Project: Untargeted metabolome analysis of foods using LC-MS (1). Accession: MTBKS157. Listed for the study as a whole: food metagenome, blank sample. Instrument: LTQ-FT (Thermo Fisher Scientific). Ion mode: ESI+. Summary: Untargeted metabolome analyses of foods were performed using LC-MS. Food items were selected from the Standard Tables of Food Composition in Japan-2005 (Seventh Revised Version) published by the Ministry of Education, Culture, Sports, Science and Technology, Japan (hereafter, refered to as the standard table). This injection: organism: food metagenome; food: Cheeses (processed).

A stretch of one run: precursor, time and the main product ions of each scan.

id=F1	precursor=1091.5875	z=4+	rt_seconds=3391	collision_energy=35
[918.626,28]
[925.851,31]
[935.429,28]
[1166.058,25]
[1166.944,21]
[1265.816,21]
[1824.987,150]
[1862.906,114]
[1887.272,25]
[1897.741,42]
[1901.288,20]
[1904.031,28]
[1913.398,46]
[1958.714,36]
[1963.334,999]
[1963.938,324]
[1965.494,57]
[1969.486,38]
[1971.226,116]
[1979.209,24]
[1982.161,55]
[1984.054,66]
[1985.789,32]
[1986.520,21]
[1988.609,39]
[1990.278,33]
[1992.852,278]
[1993.925,51]
[1996.055,225]
[1998.718,246]

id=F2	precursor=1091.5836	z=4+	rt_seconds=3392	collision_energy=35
[935.589,95]
[953.492,37]
[1052.578,40]
[1234.939,40]
[1274.147,67]
[1280.782,43]
[1781.374,35]
[1857.395,46]
[1865.664,78]
[1899.209,35]
[1908.874,61]
[1919.873,63]
[1920.599,66]
[1921.874,34]
[1922.551,70]
[1934.945,94]
[1942.891,52]
[1943.914,999]
[1946.597,596]
[1948.643,33]
[1958.436,135]
[1962.561,33]
[1963.531,158]
[1965.576,262]
[1968.853,69]
[1972.513,112]
[1979.680,260]
[1981.682,56]
[1983.850,101]
[1988.860,110]
[1989.536,89]
[1990.739,161]
[1991.985,54]
[1996.494,49]
[1997.654,358]
[1999.621,97]

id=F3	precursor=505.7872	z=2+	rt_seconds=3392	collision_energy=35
[231.225,50]
[242.191,40]
[338.168,93]
[341.205,26]
[359.276,73]
[426.321,43]
[440.214,150]
[466.243,461]
[482.689,22]
[488.191,60]
[496.642,55]
[527.301,82]
[528.229,32]
[545.320,633]
[626.880,30]
[652.367,308]
[655.735,30]
[673.392,146]
[780.282,157]
[862.444,47]
[879.407,999]

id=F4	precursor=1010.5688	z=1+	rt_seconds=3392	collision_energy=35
[555.189,125]
[664.389,157]
[666.955,113]
[793.754,281]
[795.411,95]
[806.326,178]
[823.243,204]
[879.487,999]
[882.729,238]

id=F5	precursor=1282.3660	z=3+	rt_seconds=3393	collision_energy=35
[1032.614,38]
[1181.152,31]
[1354.654,20]
[1407.241,59]
[1407.881,25]
[1512.868,23]
[1697.484,36]
[1902.100,54]
[1926.609,48]
[1946.647,34]
[1955.111,165]
[1971.274,100]
[1979.138,36]
[1985.927,187]
[1987.782,39]
[1988.953,31]
[1998.599,999]

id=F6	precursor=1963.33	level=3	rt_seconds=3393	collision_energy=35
[1764.941,31]
[1867.077,58]
[1875.193,31]
[1890.332,54]
[1891.792,70]
[1909.366,427]
[1924.477,43]
[1940.238,32]
[1941.298,102]
[1949.528,37]
[1950.443,36]
[1953.114,818]
[1956.974,145]
[1959.334,171]
[1960.489,119]
[1961.457,999]

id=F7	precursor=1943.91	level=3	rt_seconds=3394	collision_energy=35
[828.208,47]
[961.599,74]
[1658.315,112]
[1691.789,107]
[1732.423,39]
[1762.303,272]
[1788.331,56]
[1798.175,35]
[1813.928,99]
[1816.323,38]
[1831.385,21]
[1831.987,295]
[1833.061,202]
[1834.295,77]
[1859.673,22]
[1860.479,45]
[1866.389,95]
[1871.726,454]
[1875.343,153]
[1894.523,232]
[1895.978,785]
[1901.624,33]
[1908.134,22]
[1913.851,25]
[1916.833,33]
[1919.640,127]
[1920.397,68]
[1928.411,38]
[1929.222,26]
[1930.080,67]
[1932.690,148]
[1937.486,975]
[1939.211,999]
[1940.108,399]
[1942.171,363]

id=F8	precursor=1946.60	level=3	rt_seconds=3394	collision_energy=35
[1629.188,61]
[1768.865,108]
[1830.075,22]
[1835.336,65]
[1858.846,214]
[1865.036,66]
[1878.361,41]
[1880.604,61]
[1888.860,30]
[1889.828,33]
[1894.576,32]
[1906.409,52]
[1910.435,203]
[1912.148,91]
[1917.220,999]
[1918.897,27]
[1919.503,180]
[1923.312,27]
[1928.134,47]
[1931.618,55]
[1935.946,102]
[1937.121,29]
[1938.847,77]
[1941.583,27]
[1943.050,210]

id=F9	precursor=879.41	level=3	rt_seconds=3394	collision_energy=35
[314.884,45]
[338.247,24]
[414.245,76]
[428.425,22]
[443.130,64]
[466.252,316]
[505.766,21]
[506.449,23]
[525.502,24]
[542.466,49]
[617.565,20]
[634.521,53]
[651.691,43]
[652.355,999]
[762.691,62]
[780.298,193]
[861.507,362]
[862.680,77]

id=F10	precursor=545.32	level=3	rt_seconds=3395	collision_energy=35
[297.196,25]
[298.083,202]
[315.193,833]
[414.233,999]
[499.326,33]
[527.071,103]
[528.468,47]

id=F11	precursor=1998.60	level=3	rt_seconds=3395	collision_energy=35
[1869.001,35]
[1872.273,510]
[1901.466,44]
[1903.809,127]
[1904.890,205]
[1907.425,40]
[1921.392,205]
[1928.482,53]
[1930.106,148]
[1931.163,335]
[1936.112,29]
[1938.056,41]
[1939.348,175]
[1943.493,30]
[1945.995,49]
[1946.889,39]
[1948.278,999]
[1950.359,89]
[1953.329,335]
[1956.044,308]
[1959.283,40]
[1962.015,262]
[1969.298,155]
[1971.853,146]
[1975.851,399]
[1978.916,452]
[1979.958,47]
[1981.567,39]
[1984.821,137]
[1985.693,612]
[1987.904,72]
[1990.310,406]
[1992.112,188]
[1994.692,36]
[1995.534,552]
[1996.707,188]

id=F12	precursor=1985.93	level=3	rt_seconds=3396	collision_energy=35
[1754.172,110]
[1803.360,35]
[1808.676,38]
[1825.740,200]
[1828.442,23]
[1879.271,21]
[1886.742,164]
[1890.405,114]
[1902.401,116]
[1904.966,28]
[1906.757,891]
[1915.505,37]
[1922.353,120]
[1923.388,33]
[1926.135,64]
[1928.966,52]
[1931.508,70]
[1933.551,66]
[1936.644,563]
[1938.676,258]
[1939.314,55]
[1942.093,36]
[1947.469,29]
[1951.328,108]
[1953.468,37]
[1954.721,32]
[1955.441,101]
[1962.009,96]
[1965.498,44]
[1966.406,109]
[1970.998,207]
[1972.757,418]
[1974.257,678]
[1975.881,42]
[1979.016,68]
[1981.941,999]

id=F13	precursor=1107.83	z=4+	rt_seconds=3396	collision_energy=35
[944.735,26]
[1059.464,31]
[1167.585,54]
[1232.246,54]
[1644.422,23]
[1760.165,41]
[1767.244,25]
[1831.036,95]
[1832.044,89]
[1848.435,26]
[1858.863,260]
[1865.815,58]
[1876.191,51]
[1890.141,33]
[1905.971,87]
[1910.802,999]
[1919.486,520]
[1920.401,34]
[1923.502,31]
[1930.067,23]
[1937.790,54]
[1939.634,109]
[1948.395,42]
[1953.390,52]
[1954.856,346]
[1960.192,59]
[1964.625,66]
[1976.128,105]
[1978.131,29]
[1980.278,75]
[1983.827,313]
[1985.533,123]
[1986.403,31]
[1987.412,101]
[1989.084,160]
[1998.136,43]

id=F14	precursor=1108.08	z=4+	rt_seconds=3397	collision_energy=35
[908.742,64]
[982.431,55]
[1029.678,61]
[1156.176,80]
[1162.628,59]
[1848.921,83]
[1853.804,227]
[1873.863,75]
[1894.147,367]
[1904.678,71]
[1906.201,48]
[1914.935,124]
[1923.137,61]
[1926.086,52]
[1933.635,81]
[1936.159,190]
[1949.791,84]
[1954.458,168]
[1955.380,153]
[1959.523,621]
[1964.253,104]
[1965.977,93]
[1968.875,214]
[1974.714,99]
[1976.545,198]
[1977.587,253]
[1979.750,120]
[1981.599,999]
[1984.103,305]
[1986.866,63]
[1988.458,124]
[1991.170,82]
[1992.724,236]
[1994.602,714]
[1997.912,235]
[1999.327,473]

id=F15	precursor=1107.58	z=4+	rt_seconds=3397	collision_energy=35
[921.189,91]
[938.690,38]
[1036.722,56]
[1042.132,60]
[1274.064,37]
[1666.093,45]
[1822.826,46]
[1859.109,90]
[1863.849,103]
[1889.054,41]
[1906.817,221]
[1910.896,525]
[1920.399,271]
[1921.236,150]
[1937.655,732]
[1938.783,43]
[1946.768,42]
[1948.323,40]
[1950.156,285]
[1963.602,61]
[1965.525,220]
[1966.734,88]
[1970.552,44]
[1971.645,112]
[1976.668,75]
[1977.775,48]
[1979.948,156]
[1982.963,99]
[1984.562,81]
[1988.137,44]
[1989.776,229]
[1992.924,999]
[1996.210,215]
[1996.849,39]
[1999.017,394]
[1999.898,200]

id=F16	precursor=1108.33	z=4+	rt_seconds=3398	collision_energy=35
[1072.852,21]
[1861.950,21]
[1898.842,42]
[1909.340,29]
[1910.337,28]
[1923.025,69]
[1939.784,90]
[1944.069,20]
[1951.775,33]
[1957.968,100]
[1963.300,53]
[1966.124,20]
[1970.233,26]
[1971.012,41]
[1971.940,20]
[1973.477,66]
[1974.600,29]
[1978.946,999]
[1980.418,25]
[1983.485,979]
[1984.481,26]
[1987.272,32]
[1988.826,150]
[1990.537,54]
[1991.800,34]
[1995.644,26]
[1997.802,82]
[1999.801,28]

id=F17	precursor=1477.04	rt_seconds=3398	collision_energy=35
[474.173,111]
[581.307,77]
[587.168,156]
[684.325,75]
[821.559,229]
[867.252,78]
[890.901,81]
[964.620,222]
[1039.808,64]
[1072.630,197]
[1095.942,125]
[1104.293,83]
[1134.786,99]
[1151.758,340]
[1156.709,113]
[1206.794,63]
[1209.399,179]
[1230.882,113]
[1232.989,180]
[1237.672,71]
[1266.757,155]
[1300.817,200]
[1330.831,98]
[1334.737,94]
[1364.524,222]
[1403.008,87]
[1406.252,138]
[1411.166,139]
[1430.536,475]
[1431.617,80]
[1435.444,255]
[1443.227,999]
[1447.527,625]
[1454.650,174]
[1456.634,368]
[1459.057,85]

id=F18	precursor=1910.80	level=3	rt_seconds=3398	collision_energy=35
[546.849,51]
[1343.769,70]
[1597.077,25]
[1648.399,30]
[1673.214,43]
[1699.668,28]
[1759.065,21]
[1806.603,23]
[1811.738,52]
[1812.501,23]
[1817.998,209]
[1826.375,176]
[1843.437,33]
[1844.080,23]
[1852.931,604]
[1863.730,520]
[1865.295,59]
[1867.483,34]
[1876.156,988]
[1876.996,76]
[1885.065,48]
[1887.629,35]
[1891.636,111]
[1893.680,999]
[1901.366,28]
[1907.497,33]

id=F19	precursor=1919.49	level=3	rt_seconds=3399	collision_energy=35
[902.247,43]
[1365.896,28]
[1486.313,52]
[1721.305,37]
[1723.332,27]
[1725.711,30]
[1757.993,21]
[1773.916,265]
[1820.120,143]
[1822.104,37]
[1842.019,50]
[1855.719,97]
[1858.724,60]
[1859.634,31]
[1861.908,66]
[1867.611,999]
[1869.239,39]
[1871.605,714]
[1883.500,45]
[1885.389,117]
[1887.172,23]
[1900.560,23]
[1903.065,31]
[1905.503,24]
[1908.979,39]
[1909.694,36]
[1910.442,214]
[1911.659,352]
[1913.482,73]
[1917.014,113]

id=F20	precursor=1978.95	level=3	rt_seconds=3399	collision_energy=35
[1732.500,32]
[1802.888,50]
[1815.753,60]
[1818.586,60]
[1833.796,28]
[1838.799,213]
[1847.858,218]
[1867.047,30]
[1869.553,409]
[1873.957,37]
[1874.729,36]
[1887.010,38]
[1891.385,29]
[1895.349,132]
[1899.850,211]
[1901.032,279]
[1923.204,55]
[1929.738,578]
[1931.769,100]
[1933.398,116]
[1934.865,37]
[1936.324,62]
[1937.151,27]
[1941.948,39]
[1947.553,125]
[1951.735,219]
[1954.299,41]
[1954.926,57]
[1960.340,654]
[1963.786,999]
[1964.852,59]
[1965.509,40]
[1967.813,44]
[1970.990,102]
[1974.057,80]
[1977.014,299]

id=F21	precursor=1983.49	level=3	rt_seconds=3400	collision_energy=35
[1761.953,23]
[1778.760,32]
[1856.224,27]
[1860.682,21]
[1867.959,149]
[1872.937,53]
[1874.028,94]
[1875.977,36]
[1880.938,82]
[1883.006,46]
[1886.810,27]
[1895.113,47]
[1899.014,51]
[1899.878,41]
[1910.221,34]
[1926.007,39]
[1930.906,100]
[1944.735,33]
[1946.045,36]
[1948.663,53]
[1960.356,38]
[1962.792,242]
[1964.785,32]
[1968.026,215]
[1969.107,531]
[1970.114,432]
[1974.283,30]
[1976.578,53]
[1979.556,180]
[1980.677,999]

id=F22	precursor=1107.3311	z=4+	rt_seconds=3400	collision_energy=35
[1029.063,30]
[1089.821,43]
[1232.373,94]
[1261.230,56]
[1624.230,66]
[1865.565,73]
[1870.311,100]
[1873.253,212]
[1874.967,185]
[1876.560,39]
[1893.901,43]
[1901.234,88]
[1913.549,35]
[1924.631,307]
[1930.086,302]
[1932.957,162]
[1939.700,106]
[1945.667,93]
[1946.652,189]
[1948.333,112]
[1949.861,38]
[1956.172,999]
[1958.455,35]
[1959.817,102]
[1961.297,128]
[1963.949,439]
[1966.686,266]
[1969.133,182]
[1971.481,212]
[1973.541,34]
[1981.673,420]
[1983.919,39]
[1985.584,150]
[1986.642,62]
[1987.848,151]
[1992.527,93]

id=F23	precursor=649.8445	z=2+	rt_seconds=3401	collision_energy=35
[219.192,22]
[247.073,83]
[265.245,46]
[318.106,86]
[412.260,74]
[415.433,37]
[511.233,103]
[517.670,124]
[518.551,21]
[553.252,30]
[562.255,478]
[567.258,999]
[567.898,45]
[591.297,32]
[689.466,28]
[737.392,503]
[788.434,157]
[810.805,22]
[816.399,30]
[884.801,26]
[887.430,490]
[981.560,434]
[1034.534,661]
[1133.480,962]
[1181.539,22]

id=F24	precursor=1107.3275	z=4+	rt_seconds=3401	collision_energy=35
[1065.734,98]
[1070.261,82]
[1120.786,182]
[1192.487,82]
[1622.066,104]
[1840.566,163]
[1870.439,87]
[1888.557,80]
[1902.428,363]
[1904.039,136]
[1905.047,121]
[1912.003,970]
[1916.699,170]
[1918.589,108]
[1926.832,115]
[1935.773,260]
[1936.689,116]
[1940.520,182]
[1942.185,452]
[1944.619,275]
[1948.253,77]
[1948.894,325]
[1950.641,665]
[1958.001,298]
[1959.571,99]
[1960.378,828]
[1961.399,87]
[1965.038,108]
[1970.530,999]
[1977.134,238]
[1979.599,125]
[1981.669,327]
[1991.121,83]
[1994.587,134]
[1996.126,521]
[1999.130,89]

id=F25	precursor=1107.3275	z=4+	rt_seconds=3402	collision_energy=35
[1781.445,22]
[1867.586,56]
[1892.624,132]
[1898.976,67]
[1901.865,45]
[1915.562,677]
[1928.133,120]
[1929.789,54]
[1938.984,97]
[1946.272,66]
[1948.198,103]
[1950.928,121]
[1955.830,125]
[1960.249,171]
[1964.719,138]
[1966.769,150]
[1968.132,21]
[1974.646,999]
[1976.738,71]
[1980.096,47]
[1981.415,22]
[1982.187,104]
[1985.790,580]
[1986.905,100]
[1988.842,74]
[1990.144,523]
[1991.769,111]
[1995.426,96]
[1999.133,34]
[1999.941,255]

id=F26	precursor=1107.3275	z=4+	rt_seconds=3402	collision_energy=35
[1750.702,41]
[1819.029,29]
[1844.497,26]
[1865.626,45]
[1878.887,35]
[1880.275,75]
[1891.024,74]
[1898.988,125]
[1905.775,116]
[1907.987,38]
[1914.310,89]
[1917.711,90]
[1924.151,168]
[1925.633,100]
[1927.700,61]
[1933.025,39]
[1936.237,64]
[1950.910,101]
[1952.253,83]
[1963.392,30]
[1964.936,468]
[1967.746,26]
[1968.677,32]
[1969.992,76]
[1976.913,27]
[1977.575,50]
[1981.369,312]
[1984.613,210]
[1986.072,36]
[1987.071,340]
[1990.449,999]
[1991.503,28]
[1993.315,294]
[1993.949,105]
[1995.452,119]
[1997.073,64]

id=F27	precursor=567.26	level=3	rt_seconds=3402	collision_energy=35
[191.848,34]
[219.081,31]
[247.175,28]
[267.988,50]
[298.458,26]
[318.239,71]
[349.424,47]
[358.439,44]
[387.397,32]
[444.368,79]
[514.515,45]
[517.713,999]
[518.690,113]
[520.418,27]
[521.832,45]
[526.671,26]
[533.225,37]
[534.235,36]
[544.499,62]
[553.317,52]

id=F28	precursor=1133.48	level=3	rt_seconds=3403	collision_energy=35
[346.167,131]
[471.412,158]
[542.241,137]
[562.353,120]
[623.371,122]
[643.067,199]
[689.543,227]
[701.211,192]
[703.540,470]
[717.708,328]
[719.148,240]
[742.328,260]
[770.255,149]
[798.796,212]
[808.488,223]
[816.169,254]
[818.466,365]
[821.311,199]
[833.348,160]
[836.349,120]
[842.250,523]
[862.068,154]
[869.161,347]
[887.322,582]
[889.337,363]
[890.041,142]
[907.675,136]
[935.134,312]
[963.691,271]
[986.564,298]
[991.646,430]
[1034.602,383]
[1062.064,265]
[1062.719,373]
[1105.629,582]
[1115.710,999]

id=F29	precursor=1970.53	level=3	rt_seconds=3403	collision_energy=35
[1749.828,62]
[1786.629,97]
[1820.631,103]
[1823.511,95]
[1827.366,671]
[1830.732,112]
[1832.130,140]
[1848.082,309]
[1851.291,92]
[1858.173,63]
[1860.909,70]
[1873.121,136]
[1888.999,208]
[1891.372,999]
[1894.708,86]
[1895.382,115]
[1900.777,57]
[1918.475,58]
[1919.760,88]
[1921.490,126]
[1929.290,57]
[1930.385,97]
[1931.746,94]
[1943.053,348]
[1944.641,352]
[1945.539,59]
[1948.328,180]
[1953.542,57]
[1956.116,256]
[1957.954,83]
[1958.872,853]
[1961.343,280]
[1962.308,833]
[1963.127,345]
[1966.437,64]
[1968.389,400]

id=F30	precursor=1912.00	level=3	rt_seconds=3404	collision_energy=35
[964.237,58]
[1126.423,136]
[1746.759,24]
[1752.956,72]
[1781.619,38]
[1783.759,26]
[1790.023,24]
[1802.054,91]
[1803.974,23]
[1815.719,30]
[1826.270,23]
[1843.468,185]
[1866.332,61]
[1868.220,37]
[1870.190,42]
[1872.305,999]
[1873.244,29]
[1874.109,111]
[1877.587,51]
[1880.869,410]
[1885.137,28]
[1887.978,40]
[1890.361,72]
[1898.603,110]
[1901.602,75]
[1907.180,117]
[1908.008,39]
